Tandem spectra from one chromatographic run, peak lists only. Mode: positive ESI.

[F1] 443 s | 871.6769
"MZ","INTENSITY"
"843.491","100"
"825.475","77"
"844.523","71"
"853.458","52"
"854.491","33"
"826.500","31"
"740.417","30"
"730.441","26"
"845.482","20"
"713.329","18"
"827.594","18"
"712.444","17"
"852.783","16"
"758.299","12"
"853.066","10"
"768.380","10"
"673.584","8"
"504.329","7"
"835.498","7"
"659.380","7"
"348.928","7"
"604.267","7"
"823.379","6"
"416.047","6"
"825.993","6"
"853.976","6"
"717.303","6"
"845.709","6"

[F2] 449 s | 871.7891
"MZ","INTENSITY"
"853.440","100"
"843.468","85"
"854.526","56"
"825.487","54"
"844.424","48"
"740.385","38"
"713.393","35"
"712.327","33"
"827.416","29"
"826.535","27"
"855.433","21"
"730.335","18"
"725.397","17"
"655.774","16"
"837.054","15"
"653.976","14"
"782.400","14"
"824.419","14"
"844.578","14"
"731.284","13"
"801.147","13"
"843.661","12"
"772.408","12"
"845.429","12"
"651.709","10"
"631.303","10"
"730.804","10"
"742.272","10"

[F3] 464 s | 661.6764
"MZ","INTENSITY"
"643.191","100"
"644.249","35"
"338.042","29"
"443.027","20"
"310.044","18"
"556.123","15"
"625.266","13"
"425.077","10"
"627.228","8"
"598.176","7"
"645.217","6"
"510.929","6"
"499.116","6"
"534.929","6"
"599.264","5"
"338.998","4"
"556.897","4"
"640.959","4"
"264.087","4"
"574.043","4"
"327.918","4"
"626.198","4"
"551.271","4"
"243.053","3"
"305.960","3"
"445.086","3"
"216.939","3"
"480.116","3"

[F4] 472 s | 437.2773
"MZ","INTENSITY"
"302.877","100"
"303.898","29"
"304.876","9"
"272.803","7"
"168.990","6"
"376.839","4"
"230.835","4"
"394.147","4"
"408.084","4"

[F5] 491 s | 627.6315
"MZ","INTENSITY"
"610.183","100"
"289.897","36"
"611.106","32"
"338.039","27"
"609.187","20"
"582.212","16"
"583.174","15"
"271.953","11"
"338.958","10"
"522.181","10"
"599.209","9"
"272.918","9"
"523.084","9"
"310.103","9"
"611.280","9"
"209.082","8"
"290.936","8"
"498.102","7"
"291.897","6"
"355.992","6"
"481.026","6"
"184.921","6"
"600.259","5"
"202.980","5"
"425.098","5"
"274.885","5"
"469.067","5"
"357.138","4"

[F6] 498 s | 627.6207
"MZ","INTENSITY"
"610.201","100"
"611.211","39"
"338.023","22"
"582.176","21"
"522.144","14"
"609.216","14"
"272.917","10"
"339.075","9"
"583.234","9"
"425.042","9"
"289.904","8"
"481.051","7"
"184.968","6"
"310.088","6"
"612.147","5"
"482.111","4"
"209.102","4"
"356.125","4"
"272.000","3"
"291.993","3"
"226.074","3"
"523.143","3"
"226.944","3"
"540.204","3"
"469.125","2"
"296.954","2"
"593.202","2"
"355.912","2"

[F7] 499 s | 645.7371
"MZ","INTENSITY"
"542.054","100"
"627.222","86"
"628.205","85"
"629.337","22"
"355.971","19"
"273.984","13"
"291.799","12"
"587.303","10"
"306.053","9"
"599.147","7"
"419.991","7"
"371.303","6"
"208.147","6"
"608.272","6"
"541.085","6"
"271.981","5"
"424.865","5"
"256.865","4"
"218.866","4"
"586.272","4"
"626.381","4"
"243.928","4"
"289.803","4"
"264.178","4"
"409.022","3"
"291.972","3"
"600.226","3"
"633.209","3"

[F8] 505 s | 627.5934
"MZ","INTENSITY"
"610.175","100"
"582.162","30"
"611.215","29"
"338.022","26"
"583.239","24"
"522.204","15"
"609.219","11"
"496.075","10"
"185.057","10"
"504.179","8"
"272.937","7"
"271.888","7"
"289.851","7"
"264.052","7"
"339.062","6"
"441.051","6"
"612.296","6"
"581.219","6"
"480.945","5"
"443.014","5"
"225.975","5"
"425.092","4"
"496.336","4"
"540.095","4"
"310.904","4"
"426.156","4"
"291.002","3"
"356.047","3"

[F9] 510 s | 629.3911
"MZ","INTENSITY"
"611.263","100"
"612.220","82"
"274.989","45"
"291.984","44"
"524.180","26"
"610.240","21"
"273.988","21"
"338.016","19"
"425.052","19"
"613.222","19"
"356.104","17"
"496.171","14"
"601.235","14"
"585.298","13"
"542.157","13"
"525.202","8"
"293.009","8"
"256.982","7"
"310.140","7"
"497.146","7"
"315.954","6"
"602.310","6"
"494.126","6"
"276.009","6"
"443.124","6"
"541.857","5"
"581.244","4"
"593.228","4"

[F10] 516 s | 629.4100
"MZ","INTENSITY"
"611.225","100"
"610.211","91"
"612.214","51"
"338.058","34"
"291.948","28"
"274.904","23"
"613.159","22"
"582.210","18"
"356.093","13"
"273.957","13"
"524.151","13"
"601.260","12"
"496.173","10"
"310.092","10"
"583.240","10"
"609.241","9"
"522.145","8"
"469.110","8"
"209.105","8"
"272.951","7"
"585.214","6"
"185.009","6"
"542.073","6"
"226.107","6"
"425.002","6"
"256.970","5"
"289.880","5"
"525.158","5"

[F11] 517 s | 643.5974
"MZ","INTENSITY"
"625.212","100"
"626.178","37"
"599.245","31"
"287.939","15"
"305.945","12"
"600.209","10"
"494.157","6"
"615.257","6"
"627.230","6"
"338.075","5"
"482.107","5"
"425.074","4"
"288.943","4"
"356.018","3"
"538.132","3"
"269.013","3"
"310.094","2"
"306.965","2"
"226.110","2"
"598.210","2"

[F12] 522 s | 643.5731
"MZ","INTENSITY"
"625.205","100"
"626.167","37"
"599.187","29"
"287.895","14"
"600.245","11"
"305.896","8"
"494.128","8"
"627.211","7"
"425.039","6"
"482.096","5"
"615.236","5"
"288.947","4"
"338.055","4"
"538.197","4"
"526.155","3"
"601.242","2"
"483.018","2"
"226.069","2"

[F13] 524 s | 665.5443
"MZ","INTENSITY"
"534.129","100"
"516.158","34"
"535.105","28"
"560.234","19"
"443.011","12"
"360.019","12"
"196.936","11"
"548.139","11"
"648.329","10"
"647.162","9"
"242.803","8"
"517.292","8"
"327.896","8"
"622.207","7"
"290.818","7"
"621.088","6"
"517.050","6"
"621.308","6"
"270.897","6"
"543.054","6"
"638.267","6"
"544.147","5"
"363.897","5"
"637.183","5"
"536.164","4"
"331.915","4"
"521.116","4"
"518.157","4"

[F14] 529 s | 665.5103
"MZ","INTENSITY"
"534.145","100"
"534.476","29"
"516.048","25"
"535.265","21"
"517.065","21"
"621.175","19"
"624.990","19"
"551.023","13"
"459.959","13"
"552.022","13"
"546.179","11"
"327.986","10"
"335.866","9"
"601.303","9"
"437.147","8"
"391.966","8"
"442.875","8"
"360.016","8"
"647.054","7"
"560.146","6"
"648.083","6"
"527.677","4"
"621.709","4"
"374.052","4"
"472.115","4"
"594.082","3"
"406.490","3"
"648.374","3"

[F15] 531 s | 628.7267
"MZ","INTENSITY"
"610.165","100"
"611.258","75"
"582.238","45"
"612.151","34"
"338.024","29"
"524.292","28"
"274.873","28"
"226.188","23"
"291.899","21"
"609.145","20"
"292.869","18"
"525.205","18"
"522.113","16"
"289.949","15"
"474.897","14"
"583.175","13"
"482.116","11"
"523.032","10"
"563.146","10"
"612.325","10"
"274.057","10"
"379.069","9"
"338.944","9"
"584.147","9"
"601.147","9"
"270.991","8"
"424.869","8"
"421.085","8"

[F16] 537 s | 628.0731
"MZ","INTENSITY"
"610.206","100"
"611.243","56"
"609.156","35"
"338.087","22"
"611.804","18"
"522.196","15"
"601.290","13"
"290.119","12"
"452.026","11"
"295.928","10"
"469.178","9"
"496.054","9"
"524.093","9"
"291.991","9"
"481.163","8"
"612.421","8"
"468.303","8"
"339.079","7"
"358.928","7"
"289.873","7"
"315.053","7"
"590.554","7"
"582.959","7"
"608.397","6"
"185.927","6"
"584.334","6"
"271.972","6"
"497.084","6"

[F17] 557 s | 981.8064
"MZ","INTENSITY"
"807.269","100"
"808.244","43"
"809.221","10"
"571.207","9"
"469.923","8"
"789.208","8"
"963.306","7"
"337.986","7"
"512.123","6"
"964.305","5"
"599.096","4"
"443.149","4"
"790.294","4"
"617.194","4"
"470.833","3"
"310.101","3"
"513.099","3"
"779.094","3"
"779.344","3"
"774.252","2"
"339.098","2"
"618.271","2"

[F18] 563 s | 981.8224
"MZ","INTENSITY"
"807.285","100"
"808.331","48"
"964.324","22"
"963.550","16"
"806.773","13"
"826.897","12"
"539.334","11"
"724.085","10"
"599.047","10"
"600.123","8"
"945.272","8"
"852.350","8"
"530.084","8"
"338.068","7"
"749.429","7"
"949.616","7"
"933.366","7"
"940.273","7"
"898.053","7"
"862.397","7"
"963.088","7"
"779.276","7"
"466.147","6"
"512.123","6"
"935.092","6"
"766.459","6"
"317.996","6"
"946.241","6"

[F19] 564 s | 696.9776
"MZ","INTENSITY"
"482.199","100"
"483.177","39"
"500.151","31"
"236.011","18"
"678.324","5"
"484.022","4"
"346.834","4"
"490.991","3"
"635.838","3"
"536.991","3"
"501.083","3"
"465.116","3"
"500.378","3"
"501.386","2"
"424.022","2"
"680.282","2"

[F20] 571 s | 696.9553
"MZ","INTENSITY"
"482.263","100"
"500.269","70"
"679.230","40"
"501.147","35"
"347.241","34"
"632.960","30"
"483.088","26"
"615.147","25"
"435.991","23"
"319.085","20"
"665.115","19"
"463.052","14"
"480.209","14"
"542.241","14"
"238.115","13"
"320.912","13"
"679.991","12"
"473.176","10"
"424.928","10"
"470.958","9"
"675.114","9"
"399.037","8"
"335.053","7"
"348.927","7"
"483.239","7"
"385.867","7"
"668.835","7"
"677.397","6"

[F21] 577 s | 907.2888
"MZ","INTENSITY"
"465.103","100"
"852.742","50"
"734.367","48"
"327.209","39"
"466.032","38"
"889.159","36"
"847.431","33"
"378.023","32"
"743.959","31"
"396.022","30"
"879.555","30"
"835.491","30"
"629.928","28"
"596.082","26"
"627.053","25"
"605.272","25"
"888.605","24"
"351.710","24"
"887.645","24"
"344.272","21"
"728.272","20"
"778.616","20"
"420.865","19"
"860.147","18"
"447.053","18"
"862.116","18"
"560.209","17"
"727.021","17"

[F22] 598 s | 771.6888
"MZ","INTENSITY"
"685.269","100"
"507.179","39"
"686.262","20"
"645.262","17"
"419.053","15"
"508.126","15"
"689.056","12"
"755.324","12"
"753.340","11"
"523.134","11"
"478.959","10"
"331.045","9"
"435.112","8"
"359.060","8"
"671.710","8"
"462.979","7"
"524.140","7"
"526.103","7"
"344.803","7"
"551.080","7"
"646.056","6"
"374.999","6"
"754.327","6"
"434.873","6"
"581.099","6"
"724.147","5"
"551.309","5"
"727.286","5"

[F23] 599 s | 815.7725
"MZ","INTENSITY"
"729.352","100"
"689.166","74"
"690.237","60"
"730.326","60"
"551.231","53"
"463.001","49"
"301.000","45"
"567.184","44"
"479.112","44"
"346.084","42"
"499.147","39"
"552.053","33"
"256.990","33"
"686.085","30"
"456.803","29"
"735.085","28"
"744.522","27"
"778.429","26"
"434.950","26"
"798.681","26"
"730.513","24"
"591.429","24"
"664.619","19"
"758.337","19"
"733.314","19"
"517.990","18"
"331.070","18"
"304.959","18"

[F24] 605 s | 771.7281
"MZ","INTENSITY"
"685.247","100"
"754.323","52"
"752.496","42"
"476.928","37"
"524.960","37"
"567.193","36"
"496.240","34"
"753.295","33"
"375.061","32"
"547.241","32"
"524.053","31"
"754.535","28"
"664.178","27"
"479.022","26"
"734.147","26"
"305.053","25"
"551.150","25"
"737.210","24"
"711.428","23"
"514.022","23"
"753.830","23"
"431.871","22"
"632.553","22"
"380.740","22"
"507.100","20"
"587.024","19"
"751.329","19"
"591.116","19"

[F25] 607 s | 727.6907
"MZ","INTENSITY"
"641.151","100"
"282.928","57"
"663.397","47"
"709.368","44"
"256.944","37"
"632.178","37"
"377.022","35"
"314.053","33"
"466.835","33"
"683.193","30"
"710.233","29"
"507.140","28"
"708.117","26"
"650.084","25"
"706.333","24"
"678.585","23"
"641.462","23"
"389.774","23"
"630.528","20"
"374.952","19"
"403.084","18"
"493.990","18"
"548.091","17"
"495.303","17"
"476.834","15"
"556.396","14"
"246.927","13"
"643.240","12"

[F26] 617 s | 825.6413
"MZ","INTENSITY"
"762.466","100"
"780.303","86"
"719.209","73"
"807.275","72"
"781.180","66"
"777.805","60"
"307.897","58"
"588.149","55"
"572.304","52"
"496.835","52"
"788.117","51"
"809.090","48"
"597.240","43"
"742.655","42"
"737.647","42"
"305.928","41"
"721.866","38"
"383.022","36"
"735.366","35"
"532.334","35"
"738.148","35"
"727.201","34"
"343.084","33"
"466.992","32"
"639.522","31"
"328.084","29"
"463.084","29"
"459.024","29"

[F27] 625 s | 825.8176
"MZ","INTENSITY"
"718.554","100"
"545.116","72"
"425.255","52"
"807.489","52"
"675.366","51"
"806.645","49"
"762.262","47"
"499.178","46"
"792.221","46"
"728.147","45"
"628.084","44"
"781.303","42"
"495.165","41"
"654.365","40"
"694.303","38"
"635.053","37"
"477.854","36"
"767.711","34"
"398.928","33"
"496.209","32"
"460.931","31"
"717.148","31"
"806.463","31"
"520.241","31"
"317.022","30"
"753.522","29"
"756.959","29"
"412.835","28"

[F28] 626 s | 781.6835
"MZ","INTENSITY"
"599.459","100"
"678.303","98"
"763.371","98"
"754.116","90"
"640.000","89"
"418.187","88"
"764.333","75"
"553.053","64"
"517.397","64"
"619.272","63"
"609.080","52"
"711.397","51"
"552.245","46"
"613.272","45"
"429.211","43"
"362.834","43"
"334.115","42"
"525.053","41"
"742.428","40"
"441.022","39"
"708.115","38"
"559.241","37"
"531.084","37"
"482.939","36"
"762.408","34"
"762.147","33"
"400.084","32"
"747.430","30"

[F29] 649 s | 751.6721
"MZ","INTENSITY"
"552.404","100"
"570.242","86"
"588.411","76"
"571.445","69"
"647.309","55"
"356.986","51"
"351.178","48"
"568.960","46"
"619.398","43"
"466.866","37"
"579.179","36"
"276.115","29"
"678.990","25"
"416.741","25"
"273.209","23"
"526.147","23"
"553.120","22"
"408.214","22"
"717.521","21"
"570.776","21"
"661.274","20"
"638.272","20"
"732.607","20"
"568.262","20"
"705.897","19"
"291.178","19"
"339.805","18"
"426.428","18"

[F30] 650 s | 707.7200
"MZ","INTENSITY"
"525.198","100"
"663.243","47"
"689.348","46"
"663.449","42"
"430.959","40"
"691.598","39"
"688.175","38"
"541.906","33"
"488.272","32"
"607.311","31"
"626.180","29"
"513.117","26"
"688.430","24"
"505.772","21"
"624.143","21"
"526.054","20"
"317.991","19"
"690.524","19"
"597.272","19"
"625.992","18"
"284.929","17"
"609.022","13"
"676.240","13"
"690.147","13"
"671.085","11"
"551.026","11"
"634.241","11"
"623.884","11"

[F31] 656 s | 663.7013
"MZ","INTENSITY"
"607.256","100"
"439.116","49"
"551.241","30"
"564.617","26"
"482.272","23"
"496.210","22"
"636.085","21"
"432.959","21"
"552.190","21"
"251.897","18"
"643.334","17"
"645.397","15"
"543.379","14"
"319.114","9"
"591.207","9"
"393.083","9"
"504.989","7"
"481.090","6"
"607.778","6"
"574.267","5"
"232.991","5"
"636.499","3"

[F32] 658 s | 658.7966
"MZ","INTENSITY"
"641.321","100"
"509.242","69"
"371.021","39"
"640.293","38"
"577.056","37"
"459.069","37"
"264.955","36"
"577.772","32"
"333.959","28"
"457.960","28"
"353.020","26"
"414.681","23"
"309.046","22"
"375.053","20"
"578.121","19"
"642.116","18"
"372.147","15"
"462.428","14"
"329.958","10"
"452.145","9"
"613.138","8"
"622.583","8"
"588.365","7"
"244.990","6"
"643.241","6"
"551.247","4"

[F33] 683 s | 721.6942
"MZ","INTENSITY"
"525.192","100"
"702.376","38"
"685.379","37"
"677.400","22"
"524.836","20"
"704.291","18"
"243.022","15"
"609.437","14"
"440.084","14"
"616.585","13"
"425.116","12"
"470.928","12"
"703.239","12"
"456.991","12"
"681.524","10"
"436.026","10"
"678.466","9"
"300.084","9"
"526.078","9"
"634.335","9"
"634.622","9"
"364.740","8"
"704.590","8"
"661.585","7"
"284.803","7"
"668.366","7"
"645.365","7"
"527.084","6"

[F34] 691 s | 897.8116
"MZ","INTENSITY"
"553.136","100"
"879.346","42"
"615.467","41"
"878.431","41"
"639.353","40"
"554.089","31"
"641.520","31"
"817.215","25"
"880.587","24"
"480.898","22"
"865.210","20"
"616.404","19"
"439.110","17"
"848.422","17"
"481.144","15"
"714.490","15"
"860.291","14"
"642.499","14"
"721.834","14"
"881.491","14"
"850.914","14"
"482.147","14"
"774.354","13"
"640.503","13"
"612.363","13"
"506.351","12"
"710.210","12"
"862.120","12"

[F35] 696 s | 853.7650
"MZ","INTENSITY"
"599.357","100"
"806.224","93"
"806.882","83"
"529.147","72"
"837.559","71"
"837.272","65"
"779.215","63"
"451.929","57"
"719.116","55"
"766.366","54"
"311.179","52"
"599.504","49"
"736.149","49"
"790.209","46"
"383.053","45"
"812.878","41"
"834.966","41"
"393.928","38"
"773.178","38"
"835.462","37"
"772.276","36"
"525.327","36"
"740.491","36"
"761.396","35"
"538.991","34"
"733.490","33"
"806.540","32"
"808.343","32"

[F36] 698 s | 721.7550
"MZ","INTENSITY"
"702.339","100"
"628.338","80"
"703.386","72"
"686.336","59"
"631.330","45"
"319.012","40"
"458.933","29"
"704.449","28"
"554.741","28"
"525.023","25"
"689.314","25"
"632.255","23"
"276.928","23"
"406.053","22"
"705.397","22"
"686.554","22"
"660.500","21"
"314.115","20"
"677.357","19"
"393.025","18"
"627.274","18"
"231.897","17"
"630.125","17"
"283.085","17"
"687.241","16"
"482.116","15"
"597.240","15"
"322.028","15"

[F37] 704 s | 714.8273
"MZ","INTENSITY"
"696.341","100"
"640.394","46"
"697.363","42"
"641.387","31"
"433.098","19"
"696.546","9"
"695.612","7"
"698.408","5"
"623.297","5"
"434.070","4"
"642.489","4"
"310.011","3"
"695.139","2"
"667.325","2"

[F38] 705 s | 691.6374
"MZ","INTENSITY"
"453.093","100"
"379.062","53"
"674.226","36"
"380.119","33"
"454.107","30"
"378.018","30"
"452.073","29"
"642.454","24"
"435.061","22"
"467.053","17"
"573.257","15"
"675.256","14"
"505.334","13"
"673.225","13"
"595.616","13"
"656.343","12"
"672.353","12"
"441.180","12"
"483.959","12"
"433.973","12"
"672.536","11"
"526.687","11"
"524.560","11"
"657.196","11"
"645.285","11"
"498.901","11"
"561.398","11"
"673.531","11"

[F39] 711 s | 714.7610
"MZ","INTENSITY"
"696.390","100"
"640.329","61"
"697.371","52"
"433.102","36"
"641.350","27"
"434.090","10"
"623.184","10"
"698.424","9"
"314.099","8"
"435.026","7"
"403.367","6"
"694.754","6"
"365.888","5"
"695.403","4"
"531.178","4"
"631.351","4"
"696.968","4"
"400.944","3"
"575.303","3"
"666.615","3"
"307.881","3"
"689.148","3"
"441.366","3"
"383.212","3"
"683.334","3"
"665.647","3"
"713.241","2"
"622.211","2"

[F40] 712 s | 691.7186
"MZ","INTENSITY"
"453.023","100"
"409.987","92"
"675.148","87"
"452.108","85"
"411.051","51"
"672.776","48"
"530.334","45"
"308.084","42"
"342.866","40"
"435.209","35"
"611.022","33"
"409.397","29"
"607.887","28"
"379.164","28"
"617.585","28"
"272.803","27"
"609.053","26"
"673.247","26"
"672.487","25"
"434.093","25"
"563.223","25"
"360.959","24"
"424.115","24"
"673.455","23"
"378.177","22"
"590.553","22"
"377.804","22"
"275.021","19"

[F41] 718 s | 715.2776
"MZ","INTENSITY"
"696.254","100"
"433.115","80"
"697.266","56"
"698.357","23"
"657.173","21"
"656.232","17"
"434.147","17"
"563.053","16"
"668.389","15"
"641.391","14"
"697.621","13"
"669.397","13"
"642.414","13"
"389.053","12"
"357.991","12"
"476.741","11"
"633.334","10"
"695.702","9"
"575.334","9"
"485.178","9"
"435.262","9"
"622.115","8"
"683.397","7"
"625.085","7"
"314.147","7"
"659.272","7"
"459.118","6"
"401.116","6"

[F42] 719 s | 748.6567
"MZ","INTENSITY"
"516.287","100"
"731.567","84"
"502.241","76"
"729.492","75"
"730.371","74"
"699.428","73"
"469.085","61"
"579.334","58"
"704.773","50"
"589.272","46"
"547.291","46"
"552.586","43"
"708.179","43"
"687.679","41"
"593.211","40"
"311.241","40"
"577.589","39"
"558.209","35"
"695.303","34"
"473.678","34"
"544.217","33"
"623.428","33"
"655.247","32"
"620.803","31"
"665.122","31"
"205.959","30"
"703.431","29"
"510.024","29"

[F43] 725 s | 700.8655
"MZ","INTENSITY"
"682.560","100"
"683.617","45"
"664.488","14"
"306.867","9"
"684.615","8"
"665.564","6"
"681.550","6"
"664.855","5"
"618.897","5"
"567.492","4"
"672.334","4"
"646.608","3"
"282.057","3"
"474.320","3"
"686.209","2"
"585.303","2"
"553.803","2"
"617.852","2"
"517.366","2"

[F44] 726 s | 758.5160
"MZ","INTENSITY"
"740.475","100"
"577.422","69"
"723.303","65"
"716.117","60"
"373.147","58"
"542.334","49"
"739.659","48"
"714.366","47"
"756.581","46"
"667.303","41"
"576.696","39"
"706.585","32"
"590.148","31"
"371.178","29"
"480.209","29"
"700.428","28"
"740.119","27"
"366.960","27"
"552.022","27"
"485.990","27"
"464.178","27"
"721.209","27"
"619.557","24"
"418.084","24"
"476.304","23"
"566.150","21"
"283.130","21"
"459.053","21"

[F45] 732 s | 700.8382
"MZ","INTENSITY"
"682.575","100"
"683.593","67"
"664.595","15"
"684.633","11"
"665.477","10"
"665.698","6"
"281.899","6"
"646.657","5"
"647.622","5"
"666.686","4"
"681.303","3"
"683.070","3"
"618.897","3"
"424.195","3"
"635.461","3"
"431.928","3"
"663.548","3"
"365.057","2"
"283.209","2"
"306.780","2"
"544.311","2"
"443.022","2"
"646.272","2"

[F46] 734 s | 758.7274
"MZ","INTENSITY"
"401.108","100"
"739.472","53"
"410.929","36"
"722.195","30"
"463.064","29"
"677.022","26"
"308.992","25"
"740.384","23"
"726.240","21"
"679.428","21"
"659.459","21"
"698.459","19"
"300.991","17"
"677.916","17"
"670.303","17"
"286.929","17"
"741.388","16"
"729.241","15"
"657.397","15"
"495.132","15"
"283.074","15"
"419.933","14"
"675.076","14"
"675.928","13"
"491.199","13"
"375.053","13"
"572.306","13"
"634.053","13"

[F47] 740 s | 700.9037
"MZ","INTENSITY"
"682.596","100"
"683.616","39"
"665.643","13"
"684.554","11"
"664.533","11"
"282.023","6"
"647.626","5"
"282.211","3"
"400.141","3"
"264.287","3"
"664.704","3"
"634.499","3"
"646.554","3"
"472.267","3"
"666.498","2"
"684.720","2"
"601.496","2"
"345.991","2"
"382.285","2"
"311.147","2"

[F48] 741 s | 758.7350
"MZ","INTENSITY"
"463.046","100"
"740.548","99"
"634.272","89"
"597.173","66"
"741.350","62"
"603.210","61"
"723.373","59"
"345.039","58"
"629.351","51"
"739.472","49"
"676.452","49"
"727.372","46"
"589.199","43"
"568.460","43"
"501.296","41"
"539.272","40"
"611.111","38"
"547.209","37"
"519.365","34"
"706.584","33"
"475.152","32"
"676.263","32"
"579.335","32"
"736.314","31"
"666.210","31"
"678.269","30"
"215.928","30"
"491.116","30"

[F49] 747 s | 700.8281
"MZ","INTENSITY"
"682.581","100"
"683.571","43"
"664.619","27"
"684.533","18"
"665.610","7"
"683.784","6"
"646.453","6"
"666.608","5"
"648.486","5"
"681.383","3"
"682.977","3"
"599.522","2"
"282.326","2"
"300.189","2"
"647.577","2"

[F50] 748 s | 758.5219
"MZ","INTENSITY"
"740.579","100"
"597.360","60"
"741.577","60"
"739.478","50"
"475.234","43"
"742.266","42"
"676.341","35"
"741.086","32"
"675.365","32"
"397.116","32"
"699.366","32"
"711.345","30"
"695.520","29"
"361.772","27"
"282.933","25"
"657.255","25"
"674.491","24"
"711.623","23"
"553.116","22"
"669.429","21"
"460.959","21"
"501.268","20"
"508.265","20"
"315.124","20"
"502.241","20"
"710.471","19"
"714.116","18"
"477.053","18"

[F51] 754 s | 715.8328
"MZ","INTENSITY"
"433.100","100"
"434.193","27"
"433.984","19"
"575.388","12"
"669.591","10"
"435.108","10"
"697.322","10"
"669.273","8"
"461.054","8"
"320.772","7"
"611.307","7"
"592.272","7"
"631.334","6"
"634.356","6"
"229.960","6"
"436.991","6"
"392.022","6"
"697.545","5"
"492.272","5"
"288.865","5"
"614.490","4"
"632.397","4"
"668.117","4"
"698.311","4"
"657.491","4"
"312.272","4"
"581.366","4"
"420.960","4"

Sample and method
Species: Fungi
Mass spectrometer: amaZon X
Preparation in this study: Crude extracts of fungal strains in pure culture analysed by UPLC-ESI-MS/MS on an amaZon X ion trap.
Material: crude extract of pure fungal culture
Method: UPLC-ESI-MS/MS, amaZon X
Setting: root endosphere isolate
Project: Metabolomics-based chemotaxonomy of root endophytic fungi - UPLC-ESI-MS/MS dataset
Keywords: Endophytes, Fungi
